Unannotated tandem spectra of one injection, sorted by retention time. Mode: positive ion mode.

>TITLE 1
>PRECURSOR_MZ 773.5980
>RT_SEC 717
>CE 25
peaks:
86.0974 | 4
125.0005 | 2
184.0742 | 100
632.5724 | 8

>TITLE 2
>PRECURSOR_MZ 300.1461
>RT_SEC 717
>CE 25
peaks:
89.0605 | 2
133.0863 | 2
230.0326 | 2
234.9600 | 2
265.1795 | 2
265.2141 | 2
283.1905 | 2
292.8045 | 1
300.1457 | 100

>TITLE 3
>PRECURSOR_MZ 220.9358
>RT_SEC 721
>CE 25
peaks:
81.0711 | 2
90.9776 | 100
95.0865 | 2
119.0871 | 2
161.0966 | 3
175.1126 | 2
175.1496 | 3
203.1072 | 2
203.1453 | 2
203.1802 | 2

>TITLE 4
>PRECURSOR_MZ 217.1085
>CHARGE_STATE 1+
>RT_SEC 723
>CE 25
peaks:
80.9488 | 100
90.9775 | 38
111.0448 | 29
129.0551 | 9
133.1015 | 6
143.0709 | 21
155.0709 | 45
161.0812 | 5
173.0817 | 49
217.1066 | 89

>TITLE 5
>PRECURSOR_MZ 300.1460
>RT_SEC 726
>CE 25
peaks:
89.0601 | 2
124.0529 | 1
126.0656 | 1
133.0872 | 2
161.1653 | 1
265.1797 | 2
265.2173 | 2
283.1795 | 1
300.1458 | 100

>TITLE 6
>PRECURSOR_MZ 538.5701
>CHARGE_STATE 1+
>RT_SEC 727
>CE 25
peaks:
110.9301 | 12
154.0591 | 12
167.0572 | 21
297.9000 | 13
299.0624 | 25
301.0592 | 32
480.5169 | 100

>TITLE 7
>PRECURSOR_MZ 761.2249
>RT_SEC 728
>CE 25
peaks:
167.0561 | 28
184.0741 | 100
299.0626 | 53
300.0639 | 44
301.0606 | 37
302.0608 | 16
359.0303 | 18
360.0302 | 21
361.0287 | 23
362.0277 | 18

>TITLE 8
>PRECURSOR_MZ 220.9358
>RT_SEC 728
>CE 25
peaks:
90.9776 | 100
93.0702 | 2
137.0705 | 2
144.8864 | 2
161.0965 | 2
161.1325 | 2
175.1125 | 3
193.1228 | 2
203.1077 | 2
203.1441 | 3

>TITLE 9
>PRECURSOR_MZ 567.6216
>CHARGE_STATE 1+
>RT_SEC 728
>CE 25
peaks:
88.1130 | 100
102.8731 | 5
110.9235 | 6
221.8303 | 6
226.9521 | 14
227.0356 | 12
358.2274 | 6
380.7114 | 5
480.5155 | 44

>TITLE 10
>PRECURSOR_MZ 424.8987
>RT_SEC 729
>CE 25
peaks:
80.9492 | 5
89.0607 | 13
90.9775 | 47
110.9297 | 5
133.0865 | 9
164.9212 | 7
220.9352 | 100
239.1507 | 13
288.9228 | 55
356.8590 | 5

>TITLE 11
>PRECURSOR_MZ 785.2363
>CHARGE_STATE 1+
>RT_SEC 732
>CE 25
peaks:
144.8778 | 9
184.0742 | 100
228.2002 | 17
600.6459 | 10

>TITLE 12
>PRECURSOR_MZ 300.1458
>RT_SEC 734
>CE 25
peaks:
76.9827 | 1
76.9895 | 1
89.0604 | 2
106.0655 | 1
133.0870 | 1
265.1804 | 2
265.2157 | 1
300.1455 | 100

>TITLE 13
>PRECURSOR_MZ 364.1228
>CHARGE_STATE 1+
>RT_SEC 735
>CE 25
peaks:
90.9776 | 100
110.9293 | 26
174.0538 | 21
182.8686 | 21
364.1206 | 62

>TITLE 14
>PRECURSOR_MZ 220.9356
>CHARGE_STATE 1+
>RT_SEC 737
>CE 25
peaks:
90.9776 | 100
95.0865 | 2
133.1023 | 2
161.0973 | 3
161.1331 | 2
175.1131 | 2
178.9775 | 2
203.0730 | 2
203.1080 | 3
203.1809 | 4

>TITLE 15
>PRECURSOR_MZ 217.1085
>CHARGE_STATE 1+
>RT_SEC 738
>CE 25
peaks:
80.9488 | 100
90.9776 | 36
111.0450 | 23
129.0552 | 9
133.1017 | 6
143.0708 | 19
155.0710 | 43
173.0817 | 50
199.0969 | 6
217.1066 | 90

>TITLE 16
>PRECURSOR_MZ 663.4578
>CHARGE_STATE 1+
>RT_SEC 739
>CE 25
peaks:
95.8751 | 2
413.7158 | 3
439.2038 | 21
495.2673 | 100
551.2397 | 6
551.3306 | 73
597.8406 | 4
607.3945 | 42
663.4491 | 13

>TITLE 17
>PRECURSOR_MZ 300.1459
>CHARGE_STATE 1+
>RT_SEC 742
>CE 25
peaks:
81.0710 | 1
89.0605 | 2
107.0863 | 1
110.9136 | 1
133.0866 | 2
152.0332 | 1
229.2822 | 2
265.1787 | 2
283.1858 | 1
300.1455 | 100

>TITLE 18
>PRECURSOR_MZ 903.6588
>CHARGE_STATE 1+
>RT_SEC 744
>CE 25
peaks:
86.0974 | 13
146.9823 | 6
603.5367 | 1
612.6087 | 2
630.6206 | 1
652.6034 | 100
776.5959 | 97
826.4983 | 1
835.6696 | 90
885.5718 | 2

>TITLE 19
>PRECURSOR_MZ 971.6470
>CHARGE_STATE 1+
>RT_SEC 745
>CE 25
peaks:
86.0972 | 16
104.1079 | 2
146.9823 | 8
313.9652 | 9
652.6032 | 100
653.6075 | 3
776.5956 | 95
835.6698 | 90
903.6293 | 3
925.5623 | 8

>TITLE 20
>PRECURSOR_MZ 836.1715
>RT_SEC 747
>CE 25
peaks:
86.0974 | 13
146.9824 | 10
163.1432 | 1
612.6096 | 3
630.6212 | 2
652.6025 | 100
776.5952 | 73

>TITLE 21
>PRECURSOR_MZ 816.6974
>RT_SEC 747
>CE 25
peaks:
86.0973 | 4
125.0007 | 3
184.0741 | 100
185.0776 | 9
186.0785 | 7

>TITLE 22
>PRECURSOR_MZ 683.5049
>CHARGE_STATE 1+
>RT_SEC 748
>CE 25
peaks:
90.9041 | 66
140.9984 | 53
176.8660 | 60
269.0541 | 66
340.8850 | 68
657.5002 | 74
683.5013 | 100

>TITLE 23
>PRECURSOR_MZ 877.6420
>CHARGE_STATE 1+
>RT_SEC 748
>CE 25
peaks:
86.0973 | 13
89.9579 | 2
146.9825 | 7
577.5220 | 5
578.5241 | 4
586.5992 | 2
603.5378 | 3
626.5873 | 92
750.5800 | 100
809.6538 | 93

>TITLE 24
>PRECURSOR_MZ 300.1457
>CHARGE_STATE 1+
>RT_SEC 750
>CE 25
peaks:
89.0608 | 2
90.0476 | 1
109.1012 | 2
112.0090 | 1
191.7732 | 1
237.1122 | 2
247.1704 | 2
265.1815 | 2
283.1787 | 2
300.1457 | 100

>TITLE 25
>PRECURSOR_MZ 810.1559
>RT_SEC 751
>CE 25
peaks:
86.0973 | 14
89.9588 | 1
146.9824 | 12
586.5934 | 2
604.6080 | 2
626.5868 | 100
750.5794 | 84

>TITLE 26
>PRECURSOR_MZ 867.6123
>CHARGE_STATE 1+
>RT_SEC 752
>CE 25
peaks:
86.0974 | 15
104.1077 | 5
125.0001 | 4
146.9824 | 9
184.0741 | 74
185.0779 | 5
229.8760 | 5
626.5877 | 81
750.5806 | 100
809.6540 | 99

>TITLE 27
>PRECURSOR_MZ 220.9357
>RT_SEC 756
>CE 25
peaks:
90.9776 | 100
107.8941 | 2
110.9264 | 2
123.0813 | 2
133.1014 | 2
144.0448 | 2
175.1119 | 2
203.1808 | 2
211.8412 | 2

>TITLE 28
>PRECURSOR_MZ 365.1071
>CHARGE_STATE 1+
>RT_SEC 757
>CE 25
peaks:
90.9773 | 5
203.0531 | 3
218.8689 | 2
365.1052 | 100

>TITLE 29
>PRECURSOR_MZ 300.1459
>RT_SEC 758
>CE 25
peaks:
89.0602 | 2
123.0814 | 1
133.0862 | 2
176.9026 | 1
197.2118 | 2
247.1704 | 1
255.2331 | 1
265.1811 | 2
265.2178 | 2
300.1456 | 100

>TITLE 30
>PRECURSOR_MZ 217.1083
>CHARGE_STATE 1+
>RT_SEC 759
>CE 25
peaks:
80.9488 | 100
90.9775 | 31
111.0448 | 24
129.0550 | 9
143.0709 | 20
155.0710 | 39
161.1331 | 5
173.0817 | 46
199.0964 | 6
217.1064 | 89

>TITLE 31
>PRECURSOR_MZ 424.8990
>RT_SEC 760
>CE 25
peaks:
89.0605 | 11
90.9777 | 54
133.0865 | 10
146.0943 | 4
220.9130 | 8
220.9356 | 100
220.9596 | 3
239.1483 | 10
288.9226 | 59

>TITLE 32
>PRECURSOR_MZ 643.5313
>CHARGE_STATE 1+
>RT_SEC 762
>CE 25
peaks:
144.8773 | 1
160.8752 | 1
160.8896 | 1
264.1790 | 1
303.2273 | 1
337.2737 | 1
341.3054 | 1
359.2547 | 1
479.3512 | 1
643.5251 | 100

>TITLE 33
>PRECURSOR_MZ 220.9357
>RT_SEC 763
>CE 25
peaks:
81.0706 | 2
90.9775 | 100
95.0863 | 2
110.9244 | 2
155.9797 | 2
161.0967 | 3
179.1077 | 2
203.1074 | 2
203.1443 | 3
203.1792 | 2

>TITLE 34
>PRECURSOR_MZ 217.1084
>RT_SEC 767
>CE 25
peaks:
80.9488 | 100
90.9775 | 31
111.0448 | 21
129.0551 | 8
143.0710 | 19
155.0709 | 44
161.1327 | 5
173.0817 | 45
199.0964 | 7
217.1064 | 96

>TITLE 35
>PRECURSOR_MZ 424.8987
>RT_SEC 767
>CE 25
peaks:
80.9481 | 8
88.1121 | 6
89.0605 | 14
90.9776 | 51
133.0862 | 16
207.1266 | 5
220.9353 | 100
233.2778 | 6
239.1498 | 15
288.9228 | 57

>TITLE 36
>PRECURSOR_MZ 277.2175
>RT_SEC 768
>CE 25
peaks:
93.0704 | 9
119.0863 | 13
133.1014 | 13
135.1174 | 10
147.1171 | 8
231.2115 | 16
248.9396 | 10
249.2215 | 12
259.2068 | 14
277.2168 | 100

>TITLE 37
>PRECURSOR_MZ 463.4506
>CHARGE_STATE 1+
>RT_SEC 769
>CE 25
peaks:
115.8576 | 1
115.8677 | 1
463.4500 | 100

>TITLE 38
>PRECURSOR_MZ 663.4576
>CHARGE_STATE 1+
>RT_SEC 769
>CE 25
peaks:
110.9335 | 2
144.8941 | 2
149.0433 | 2
383.1438 | 3
439.2037 | 19
495.2676 | 100
545.3113 | 2
551.3304 | 83
607.3937 | 41
663.4559 | 13

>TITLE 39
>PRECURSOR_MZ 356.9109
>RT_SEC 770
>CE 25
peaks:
81.0703 | 8
90.9776 | 67
102.1271 | 6
220.9352 | 100
254.8528 | 7
288.9236 | 33
311.2953 | 24

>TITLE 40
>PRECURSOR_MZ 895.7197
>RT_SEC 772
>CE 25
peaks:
84.2980 | 3
87.6508 | 5
98.2645 | 3
184.0726 | 6
231.4390 | 4
470.1894 | 4
895.7230 | 100

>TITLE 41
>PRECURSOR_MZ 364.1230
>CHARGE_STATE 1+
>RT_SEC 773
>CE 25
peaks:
90.9774 | 52
143.0314 | 13
168.9380 | 12
229.8658 | 12
229.8890 | 13
244.0811 | 18
364.1221 | 100

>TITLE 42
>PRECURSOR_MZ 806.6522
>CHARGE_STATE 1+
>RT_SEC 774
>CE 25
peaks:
184.0750 | 1
806.6508 | 100

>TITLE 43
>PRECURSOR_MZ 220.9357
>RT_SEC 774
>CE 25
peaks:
90.9775 | 100
161.1334 | 3
175.1124 | 2
203.1070 | 2
203.1424 | 2

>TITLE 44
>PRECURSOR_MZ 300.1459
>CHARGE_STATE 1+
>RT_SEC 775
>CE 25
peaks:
75.0344 | 2
87.0836 | 1
89.0600 | 2
123.1174 | 1
177.0323 | 1
234.9628 | 2
247.1702 | 2
265.1821 | 2
265.2179 | 2
300.1456 | 100

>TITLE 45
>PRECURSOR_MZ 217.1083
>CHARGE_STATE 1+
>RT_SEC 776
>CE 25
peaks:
80.9488 | 100
90.9776 | 34
111.0450 | 24
129.0553 | 10
143.0708 | 17
155.0709 | 45
161.0813 | 5
173.0817 | 53
199.0967 | 8
217.1064 | 91

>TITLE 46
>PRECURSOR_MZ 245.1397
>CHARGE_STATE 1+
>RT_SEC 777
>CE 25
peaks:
83.0865 | 17
97.1022 | 50
107.0866 | 16
111.0813 | 13
121.1022 | 19
125.0969 | 74
171.1027 | 21
175.1493 | 13
189.1132 | 97
245.1383 | 100

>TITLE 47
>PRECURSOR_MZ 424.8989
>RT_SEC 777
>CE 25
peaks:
80.9483 | 7
89.0606 | 13
90.9774 | 56
110.9275 | 7
133.0863 | 15
168.0378 | 5
220.9352 | 100
239.1506 | 16
288.9225 | 53

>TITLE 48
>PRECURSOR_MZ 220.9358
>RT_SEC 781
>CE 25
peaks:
90.9776 | 100
95.0862 | 2
111.0449 | 2
121.1019 | 2
151.8596 | 2
161.0963 | 4
161.1326 | 2
203.1071 | 2
203.1798 | 3

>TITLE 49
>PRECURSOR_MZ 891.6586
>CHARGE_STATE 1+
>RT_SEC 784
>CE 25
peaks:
84.9530 | 3
86.0976 | 9
104.1086 | 2
146.9826 | 7
640.6031 | 85
640.7260 | 4
764.5959 | 100
814.4940 | 2
823.6697 | 93
823.8507 | 4

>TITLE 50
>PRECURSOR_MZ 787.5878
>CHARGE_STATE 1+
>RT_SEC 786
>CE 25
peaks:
143.8275 | 4
184.0741 | 100
227.0916 | 12
235.9784 | 4
268.8643 | 4
301.9586 | 4
476.2346 | 5
745.7726 | 5
784.0868 | 4
787.5875 | 89

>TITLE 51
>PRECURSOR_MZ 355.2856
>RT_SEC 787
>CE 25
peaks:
81.0709 | 23
83.0864 | 27
95.0865 | 31
97.1022 | 24
109.1021 | 24
123.1176 | 16
245.2270 | 16
253.2531 | 13
308.9016 | 13
355.2852 | 100

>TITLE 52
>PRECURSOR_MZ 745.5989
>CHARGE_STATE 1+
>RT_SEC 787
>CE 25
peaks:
140.8940 | 2
195.1006 | 5
246.8754 | 2
452.1469 | 2
489.3557 | 10
497.3972 | 2
551.5047 | 4
556.5102 | 2
573.4841 | 3
745.5971 | 100

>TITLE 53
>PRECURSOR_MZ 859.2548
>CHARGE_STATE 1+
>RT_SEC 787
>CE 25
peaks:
110.9159 | 100
110.9237 | 82
547.8782 | 90
654.0806 | 88

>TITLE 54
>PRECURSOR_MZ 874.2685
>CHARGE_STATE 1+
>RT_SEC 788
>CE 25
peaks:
121.0109 | 91
246.1050 | 73
402.9668 | 71
574.5786 | 100
675.2595 | 75
686.8199 | 87

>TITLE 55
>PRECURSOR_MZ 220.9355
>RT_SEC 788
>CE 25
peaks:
90.9775 | 100
133.1031 | 2
161.0970 | 2
161.1335 | 3
175.1127 | 3
175.1478 | 2
193.1217 | 2
203.1068 | 3
203.1800 | 3

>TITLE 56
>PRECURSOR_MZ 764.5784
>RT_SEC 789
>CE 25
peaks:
102.1286 | 100
154.0432 | 5
228.8327 | 5
310.9529 | 4
386.8602 | 4
391.3350 | 4

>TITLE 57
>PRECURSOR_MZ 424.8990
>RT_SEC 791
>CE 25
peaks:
88.1131 | 5
89.0608 | 13
90.9775 | 50
110.9233 | 5
123.8334 | 5
133.0866 | 13
220.9352 | 100
226.8053 | 6
239.1505 | 15
288.9223 | 61

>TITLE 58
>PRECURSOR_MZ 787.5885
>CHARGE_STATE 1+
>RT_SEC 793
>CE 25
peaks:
102.9865 | 4
121.0071 | 3
184.0740 | 61
228.8499 | 7
388.3543 | 5
714.7346 | 4
754.7394 | 5
787.5881 | 100

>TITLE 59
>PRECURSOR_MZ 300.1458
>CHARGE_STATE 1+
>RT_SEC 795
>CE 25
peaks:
75.0343 | 2
89.0604 | 2
109.1019 | 2
133.0866 | 2
166.1674 | 1
210.0782 | 1
210.1406 | 1
247.1720 | 1
265.2165 | 2
300.1456 | 100

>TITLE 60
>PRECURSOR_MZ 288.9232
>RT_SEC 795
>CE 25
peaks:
90.9776 | 100
220.9104 | 2
220.9354 | 56

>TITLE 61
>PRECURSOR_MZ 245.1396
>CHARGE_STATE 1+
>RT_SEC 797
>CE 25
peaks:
81.0705 | 14
83.0863 | 19
97.1018 | 31
107.0861 | 20
111.0811 | 17
125.0966 | 65
171.1025 | 15
189.1131 | 92
227.1270 | 17
245.1380 | 100

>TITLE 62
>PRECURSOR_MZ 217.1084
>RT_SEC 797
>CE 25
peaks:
80.9488 | 100
90.9775 | 30
111.0449 | 21
129.0550 | 7
143.0708 | 17
155.0709 | 42
161.0813 | 5
173.0816 | 44
199.0970 | 8
217.1066 | 81

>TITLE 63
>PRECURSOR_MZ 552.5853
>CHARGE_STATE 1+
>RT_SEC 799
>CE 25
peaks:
95.0863 | 2
110.9318 | 2
226.9191 | 5
288.9229 | 2
380.9352 | 2
496.2703 | 3
508.5474 | 100

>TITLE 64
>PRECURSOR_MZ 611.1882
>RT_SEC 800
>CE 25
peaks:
91.0583 | 12
102.1287 | 54
239.0961 | 30
240.0982 | 19
285.0094 | 16
286.0103 | 14
299.0638 | 21
300.0640 | 18
355.0708 | 62
356.0713 | 100

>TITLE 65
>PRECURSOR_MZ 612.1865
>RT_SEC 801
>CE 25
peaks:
239.0958 | 28
285.0108 | 19
287.0081 | 14
299.0629 | 17
301.0607 | 19
313.2756 | 13
355.0701 | 55
356.0727 | 36
357.0689 | 100
577.5217 | 17

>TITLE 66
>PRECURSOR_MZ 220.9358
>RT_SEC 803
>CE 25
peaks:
81.0710 | 2
90.9775 | 100
93.0705 | 3
95.0866 | 3
107.0863 | 2
131.8609 | 2
161.1331 | 2
203.1422 | 2

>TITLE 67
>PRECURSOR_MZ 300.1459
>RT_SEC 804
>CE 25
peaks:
76.9496 | 1
81.0713 | 1
89.0603 | 2
133.0862 | 3
265.1818 | 2
265.2152 | 1
300.1456 | 100

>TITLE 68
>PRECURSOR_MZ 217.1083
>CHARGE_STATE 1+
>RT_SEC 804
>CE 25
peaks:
80.9488 | 100
90.9775 | 29
111.0450 | 21
125.0601 | 5
129.0549 | 7
143.0709 | 16
155.0710 | 44
173.0817 | 40
199.0969 | 7
217.1066 | 75

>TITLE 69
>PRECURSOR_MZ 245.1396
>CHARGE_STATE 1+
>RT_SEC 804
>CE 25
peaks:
83.0863 | 23
97.1021 | 48
107.0862 | 16
125.0969 | 90
133.1016 | 16
171.1030 | 18
189.1132 | 100
203.1296 | 16
227.1284 | 23
245.1386 | 98

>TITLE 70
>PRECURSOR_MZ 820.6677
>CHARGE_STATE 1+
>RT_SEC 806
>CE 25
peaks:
184.0748 | 3
185.0774 | 1
205.1586 | 2
205.1779 | 1
560.3618 | 1
695.2486 | 1
780.9829 | 1
820.6679 | 100

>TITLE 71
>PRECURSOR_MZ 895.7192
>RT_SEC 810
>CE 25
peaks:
89.0822 | 11
168.0247 | 11
184.0746 | 100
185.0776 | 10
420.4677 | 10
573.4725 | 11
654.6182 | 47
778.6066 | 40
837.6805 | 40
895.7117 | 35

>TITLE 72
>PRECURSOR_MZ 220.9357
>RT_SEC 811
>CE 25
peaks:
79.0554 | 2
90.9775 | 100
119.0858 | 2
123.0810 | 2
161.0966 | 3
175.1142 | 2
203.1078 | 4

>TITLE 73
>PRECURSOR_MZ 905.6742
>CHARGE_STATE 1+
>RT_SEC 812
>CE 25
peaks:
86.0975 | 13
93.0740 | 2
146.9820 | 7
603.5317 | 2
605.5538 | 2
614.6214 | 3
654.6190 | 100
778.4456 | 3
778.6111 | 97
837.6848 | 91

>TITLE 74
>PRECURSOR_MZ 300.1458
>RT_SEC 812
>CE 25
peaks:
89.0602 | 2
120.1066 | 1
133.0871 | 2
181.1715 | 1
231.1969 | 1
247.1701 | 1
265.1808 | 1
283.1855 | 1
300.1456 | 100

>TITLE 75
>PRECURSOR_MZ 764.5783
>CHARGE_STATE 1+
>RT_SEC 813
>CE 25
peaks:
102.1286 | 100
110.9200 | 3
146.9362 | 3
148.0315 | 4
168.0967 | 3
641.5059 | 4
683.9507 | 3

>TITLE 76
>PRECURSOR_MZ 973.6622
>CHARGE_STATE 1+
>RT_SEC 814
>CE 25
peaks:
86.0974 | 14
93.0741 | 3
146.9821 | 7
313.9626 | 7
654.6187 | 86
655.6211 | 2
778.6111 | 100
837.6854 | 89
917.9509 | 2
927.5756 | 7

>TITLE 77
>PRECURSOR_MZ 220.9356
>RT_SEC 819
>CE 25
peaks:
81.0712 | 2
90.9776 | 100
92.0476 | 2
107.0866 | 2
119.0866 | 2
133.1018 | 2
145.8207 | 2
178.9764 | 2
203.1073 | 3
203.1821 | 2

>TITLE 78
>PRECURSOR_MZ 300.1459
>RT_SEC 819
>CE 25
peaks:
75.0343 | 1
89.0605 | 3
96.0901 | 1
152.8678 | 1
247.1693 | 2
265.1798 | 2
300.1456 | 100

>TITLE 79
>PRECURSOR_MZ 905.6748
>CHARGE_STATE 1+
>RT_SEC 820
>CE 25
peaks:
86.0973 | 14
93.8941 | 3
136.1322 | 3
146.9828 | 7
163.9102 | 3
654.6183 | 98
749.8643 | 4
778.4503 | 3
778.6115 | 91
837.6857 | 100

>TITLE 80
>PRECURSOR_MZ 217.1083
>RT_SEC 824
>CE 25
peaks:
80.9488 | 100
90.9776 | 31
111.0448 | 21
129.0553 | 8
133.1017 | 7
143.0709 | 18
155.0710 | 37
173.0816 | 44
199.0966 | 6
217.1066 | 85

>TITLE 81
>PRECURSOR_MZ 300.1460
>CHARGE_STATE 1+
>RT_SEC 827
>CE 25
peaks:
75.0344 | 1
81.0709 | 1
89.0605 | 2
109.1020 | 1
110.9365 | 2
149.0060 | 1
265.1817 | 3
265.2157 | 2
283.1887 | 1
300.1457 | 100

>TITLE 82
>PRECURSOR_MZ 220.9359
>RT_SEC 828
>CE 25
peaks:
81.0707 | 3
90.9776 | 100
119.0860 | 2
123.0814 | 2
133.1031 | 2
161.0967 | 2
175.1120 | 3
203.1078 | 3
203.1457 | 2
203.1791 | 2

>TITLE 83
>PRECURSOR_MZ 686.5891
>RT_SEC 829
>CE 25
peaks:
239.0967 | 49
299.0632 | 25
355.0725 | 38
357.0686 | 38
359.0298 | 64
360.0305 | 36
361.0286 | 72
429.0891 | 31
431.0858 | 59
686.5850 | 100

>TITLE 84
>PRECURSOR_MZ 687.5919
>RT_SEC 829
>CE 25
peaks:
78.9605 | 19
227.0524 | 33
227.0777 | 44
356.0719 | 22
357.0716 | 23
359.0305 | 28
361.0296 | 28
432.0916 | 25
619.5284 | 41
687.5849 | 100

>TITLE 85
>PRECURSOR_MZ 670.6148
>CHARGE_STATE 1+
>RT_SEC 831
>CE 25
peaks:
167.6453 | 1
670.6136 | 100

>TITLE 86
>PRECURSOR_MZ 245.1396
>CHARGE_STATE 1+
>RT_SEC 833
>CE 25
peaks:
83.0866 | 21
97.1023 | 40
107.0866 | 20
111.0814 | 15
125.0967 | 85
161.1337 | 19
189.1133 | 84
203.1289 | 21
227.1286 | 13
245.1383 | 100

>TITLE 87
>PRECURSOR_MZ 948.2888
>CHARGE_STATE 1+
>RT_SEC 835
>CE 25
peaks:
80.8999 | 69
98.2617 | 100
126.1187 | 65
130.5349 | 69
186.3495 | 70
301.5535 | 83
652.8049 | 71

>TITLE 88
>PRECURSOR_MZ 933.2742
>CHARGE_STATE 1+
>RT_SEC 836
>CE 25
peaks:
78.6665 | 60
78.8586 | 67
185.0865 | 61
230.5968 | 100
234.6590 | 74
264.9407 | 76

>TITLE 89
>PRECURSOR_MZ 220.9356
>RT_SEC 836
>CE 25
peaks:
90.9776 | 100
95.0864 | 2
133.1024 | 2
161.0964 | 2
161.1327 | 2
175.1124 | 2
175.1481 | 2
177.0784 | 2
203.1094 | 2
203.1452 | 4

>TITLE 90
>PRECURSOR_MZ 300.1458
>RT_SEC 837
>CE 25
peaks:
75.0343 | 1
89.0604 | 1
97.1015 | 1
133.0863 | 2
265.1812 | 2
265.2180 | 2
283.1932 | 1
300.1456 | 100

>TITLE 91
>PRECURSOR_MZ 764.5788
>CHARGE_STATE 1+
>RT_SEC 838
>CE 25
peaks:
102.1286 | 100
138.9205 | 3
170.0477 | 3
258.0570 | 4

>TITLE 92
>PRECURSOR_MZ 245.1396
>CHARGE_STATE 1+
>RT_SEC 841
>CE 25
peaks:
83.0863 | 23
97.1021 | 42
107.0864 | 21
111.0812 | 14
125.0969 | 71
139.0766 | 14
171.1032 | 14
189.1131 | 73
203.1291 | 16
245.1374 | 100

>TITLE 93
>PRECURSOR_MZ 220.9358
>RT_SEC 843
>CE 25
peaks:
90.9776 | 100
119.0860 | 2
121.1021 | 2
161.0959 | 2
161.1322 | 2
173.1465 | 2
175.1119 | 2
175.1490 | 2
203.1077 | 3
203.1804 | 3

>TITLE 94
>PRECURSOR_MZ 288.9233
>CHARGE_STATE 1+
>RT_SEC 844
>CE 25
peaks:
90.9775 | 100
220.9100 | 2
220.9353 | 51

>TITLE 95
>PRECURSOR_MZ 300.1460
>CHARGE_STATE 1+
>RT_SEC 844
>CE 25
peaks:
75.0344 | 1
75.0385 | 1
89.0604 | 2
133.0871 | 2
155.1435 | 2
247.1707 | 2
265.1820 | 1
265.2132 | 2
283.2274 | 2
300.1453 | 100

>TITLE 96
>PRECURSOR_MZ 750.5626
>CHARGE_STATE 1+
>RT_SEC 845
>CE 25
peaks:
88.1130 | 100
168.0316 | 5
398.7231 | 5
412.1183 | 5
443.7317 | 4
750.5660 | 7

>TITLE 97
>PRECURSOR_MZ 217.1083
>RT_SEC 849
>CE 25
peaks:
80.9487 | 100
90.9776 | 34
111.0447 | 20
129.0551 | 8
143.0709 | 12
155.0710 | 35
161.0812 | 4
173.0815 | 44
199.0967 | 6
217.1064 | 70

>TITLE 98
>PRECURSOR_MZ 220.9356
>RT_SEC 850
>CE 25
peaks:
81.0710 | 2
90.9776 | 100
95.0861 | 2
119.0870 | 2
123.0809 | 2
165.0555 | 2
175.1123 | 3
175.1493 | 2
179.1087 | 3
203.1442 | 2

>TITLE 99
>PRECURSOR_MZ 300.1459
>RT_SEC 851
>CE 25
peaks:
75.0343 | 1
133.0862 | 2
166.9058 | 1
196.1423 | 1
211.2467 | 1
234.9615 | 1
265.1814 | 3
265.2158 | 2
283.1775 | 1
300.1456 | 100

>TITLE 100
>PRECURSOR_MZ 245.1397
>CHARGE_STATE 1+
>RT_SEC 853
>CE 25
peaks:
83.0865 | 24
97.1023 | 35
107.0856 | 14
109.1017 | 13
119.0864 | 13
125.0970 | 71
189.1131 | 91
203.1286 | 23
227.1293 | 23
245.1381 | 100

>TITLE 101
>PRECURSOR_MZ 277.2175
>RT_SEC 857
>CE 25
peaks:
81.0708 | 9
119.0860 | 8
121.1024 | 11
133.1022 | 11
135.1176 | 9
231.2125 | 17
241.1965 | 10
249.2225 | 11
259.2073 | 16
277.2164 | 100

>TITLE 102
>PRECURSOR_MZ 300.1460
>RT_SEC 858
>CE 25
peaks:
75.0387 | 1
89.0604 | 2
97.1018 | 1
265.1805 | 2
265.2173 | 1
283.1766 | 2
300.1455 | 100

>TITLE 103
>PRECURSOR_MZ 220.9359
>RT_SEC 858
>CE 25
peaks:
75.0541 | 2
81.0708 | 2
90.9776 | 100
95.0500 | 2
119.0861 | 2
144.8793 | 2
161.0972 | 2
161.1336 | 3
175.1128 | 3
179.1073 | 2

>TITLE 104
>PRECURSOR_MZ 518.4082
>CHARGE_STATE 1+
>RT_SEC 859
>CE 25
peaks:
90.9777 | 12
97.1020 | 9
125.0964 | 16
189.1126 | 26
227.1283 | 57
239.2366 | 9
245.1378 | 41
313.2751 | 67
453.3646 | 9
483.3710 | 100

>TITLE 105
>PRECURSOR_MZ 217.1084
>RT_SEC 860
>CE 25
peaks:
80.9488 | 100
89.0604 | 4
90.9775 | 32
111.0451 | 21
129.0547 | 6
143.0710 | 15
155.0709 | 37
173.0817 | 39
199.0965 | 7
217.1064 | 84

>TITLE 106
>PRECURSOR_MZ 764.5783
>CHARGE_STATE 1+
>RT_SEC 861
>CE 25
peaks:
102.1286 | 100
113.0748 | 3
144.8821 | 4
299.0850 | 4
354.3150 | 3

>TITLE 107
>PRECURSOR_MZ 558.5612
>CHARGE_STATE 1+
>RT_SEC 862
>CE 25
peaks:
179.9501 | 1
294.0686 | 1
501.2390 | 1
558.5607 | 100

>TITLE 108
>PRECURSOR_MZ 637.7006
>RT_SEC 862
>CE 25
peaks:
102.1286 | 100
250.2543 | 2
252.2693 | 5
264.2697 | 52
265.2728 | 41
282.2798 | 7
283.2837 | 5
536.5800 | 10
601.6088 | 4
619.6256 | 11

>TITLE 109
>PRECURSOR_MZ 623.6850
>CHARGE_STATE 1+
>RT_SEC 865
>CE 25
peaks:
88.1130 | 100
99.1236 | 2
292.7238 | 3
304.8279 | 2
378.9755 | 3
475.0969 | 3
536.5784 | 47

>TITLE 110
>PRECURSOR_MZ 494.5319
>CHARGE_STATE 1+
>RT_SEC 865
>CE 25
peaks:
90.9771 | 2
104.1074 | 5
166.1950 | 1
168.0408 | 1
184.0740 | 11
270.2798 | 2
428.6612 | 1
494.5282 | 100

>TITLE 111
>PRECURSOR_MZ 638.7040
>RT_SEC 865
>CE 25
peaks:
102.1285 | 100
103.1319 | 16
229.0697 | 6
264.2692 | 10
265.2725 | 16
266.2776 | 6
339.2941 | 17
537.5782 | 8
603.5355 | 14
620.6255 | 6

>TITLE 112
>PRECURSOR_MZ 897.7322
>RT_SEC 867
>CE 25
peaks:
85.1059 | 31
87.0822 | 33
110.9264 | 32
115.9914 | 29
131.0420 | 33
897.7227 | 100

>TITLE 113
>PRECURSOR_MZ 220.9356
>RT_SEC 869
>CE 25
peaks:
81.0711 | 3
90.9776 | 100
93.0709 | 3
144.8892 | 2
165.0558 | 2
175.1489 | 3
178.9755 | 2
179.0732 | 2
203.1076 | 2
203.1802 | 3

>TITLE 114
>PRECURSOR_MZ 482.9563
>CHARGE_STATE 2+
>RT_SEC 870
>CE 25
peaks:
89.0607 | 5
91.7491 | 3
133.0863 | 5
140.1440 | 34
278.8972 | 3
283.1759 | 8
288.9227 | 3
426.3954 | 4
482.9554 | 38
825.7677 | 100

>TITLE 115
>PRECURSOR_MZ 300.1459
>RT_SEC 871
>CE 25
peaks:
75.0341 | 2
89.0607 | 1
106.0658 | 1
133.0862 | 1
150.8830 | 1
216.9513 | 1
265.1823 | 2
265.2174 | 2
283.1879 | 1
300.1455 | 100

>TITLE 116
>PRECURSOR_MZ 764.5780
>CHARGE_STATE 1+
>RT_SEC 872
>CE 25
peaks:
99.9429 | 3
102.1286 | 100
141.0560 | 3
197.9861 | 3
307.8823 | 4
314.1109 | 3
391.8417 | 3
686.6880 | 4

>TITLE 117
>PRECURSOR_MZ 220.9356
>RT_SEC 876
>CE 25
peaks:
90.9776 | 100
95.0865 | 3
119.0861 | 3
133.1024 | 2
161.0969 | 2
175.1118 | 2
175.1489 | 2
200.8492 | 2
203.1427 | 2
203.1805 | 4

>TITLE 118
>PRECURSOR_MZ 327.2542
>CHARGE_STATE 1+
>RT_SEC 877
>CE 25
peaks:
81.0706 | 27
83.0864 | 20
95.0864 | 34
97.1019 | 22
109.1021 | 26
111.1174 | 18
217.1962 | 18
271.2281 | 32
295.2279 | 18
327.2538 | 100

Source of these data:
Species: Mus musculus
Mass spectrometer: Thermo Q Exactive Plus Orbitrap
Study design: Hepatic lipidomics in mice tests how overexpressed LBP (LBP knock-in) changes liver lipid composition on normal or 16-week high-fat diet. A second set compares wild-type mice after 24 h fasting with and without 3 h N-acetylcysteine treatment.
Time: 16 weeks
Treatment: normal diet
Method: positive mode, reversed phase C18
Genotype: wild type
Material: liver
Study: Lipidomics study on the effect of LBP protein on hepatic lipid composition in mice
